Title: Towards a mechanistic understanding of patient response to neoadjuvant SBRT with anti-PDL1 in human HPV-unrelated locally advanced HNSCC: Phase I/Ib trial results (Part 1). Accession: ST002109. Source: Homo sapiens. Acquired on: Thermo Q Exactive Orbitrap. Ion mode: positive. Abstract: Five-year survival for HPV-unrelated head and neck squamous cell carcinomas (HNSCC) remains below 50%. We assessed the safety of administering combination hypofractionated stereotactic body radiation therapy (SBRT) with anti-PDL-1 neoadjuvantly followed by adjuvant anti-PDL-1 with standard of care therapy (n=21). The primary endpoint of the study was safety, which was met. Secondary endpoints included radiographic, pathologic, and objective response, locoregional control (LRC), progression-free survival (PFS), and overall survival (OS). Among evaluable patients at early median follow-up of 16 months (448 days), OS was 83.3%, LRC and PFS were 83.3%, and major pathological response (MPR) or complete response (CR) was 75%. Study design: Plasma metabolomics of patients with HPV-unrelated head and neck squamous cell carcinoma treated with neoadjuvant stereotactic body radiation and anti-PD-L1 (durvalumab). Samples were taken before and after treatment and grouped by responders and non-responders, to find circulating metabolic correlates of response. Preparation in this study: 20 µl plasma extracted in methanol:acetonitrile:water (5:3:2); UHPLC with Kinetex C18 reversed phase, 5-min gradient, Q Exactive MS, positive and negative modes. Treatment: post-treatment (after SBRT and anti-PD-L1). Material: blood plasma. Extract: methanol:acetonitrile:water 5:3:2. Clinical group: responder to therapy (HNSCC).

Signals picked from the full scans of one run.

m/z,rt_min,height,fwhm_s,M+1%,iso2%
329.030,4.08,7.5e4,10,-,-
142.962,4.08,6.7e4,2,-,-
657.226,4.08,6.6e4,22,-,-
161.050,4.08,5.9e4,23,-,-
288.004,4.08,4.6e4,9,-,-
354.932,4.08,4.2e4,2,-,-
115.087,4.08,3.5e4,4,-,-
94.546,4.08,1.7e5,12,-,-
178.949,4.08,6.1e4,8,-,-
94.066,4.08,5.8e4,21,-,-
174.113,4.08,4.9e4,5,-,-
144.043,4.08,4.7e4,8,-,-
196.154,4.08,4.7e4,5,-,-
201.972,4.08,4.6e4,9,-,-
201.076,4.08,4.1e4,3,-,-
176.030,4.08,3.7e4,2,-,-
349.017,4.08,3.4e4,3,-,-
173.078,4.09,2.2e5,19,-,-
538.164,4.09,9.2e4,26,-,-
82.015,4.09,5.0e4,6,-,-
328.983,4.09,5.0e4,7,-,-
139.999,4.09,3.9e4,2,-,-
156.077,4.09,6.0e4,5,-,-
212.092,4.10,4.2e4,3,-,-
186.930,4.10,3.9e4,3,-,-
125.060,4.10,3.9e4,2,-,-
137.071,4.10,3.4e4,3,-,-
411.093,4.10,6.2e4,16,-,-
521.137,4.12,3.8e4,12,-,-
315.093,4.12,3.4e4,2,-,-
228.232,4.13,4.3e4,2,-,-
124.041,4.13,3.8e4,3,-,-
174.128,4.13,3.7e4,2,-,-
168.123,4.13,3.6e4,4,-,-
82.023,4.13,3.6e4,3,-,-
209.154,4.13,3.5e4,3,-,-
155.082,4.13,3.5e4,2,-,-
130.123,4.13,3.3e4,2,-,-
429.088,4.13,3.0e4,3,-,-
108.056,4.13,3.0e4,5,-,-
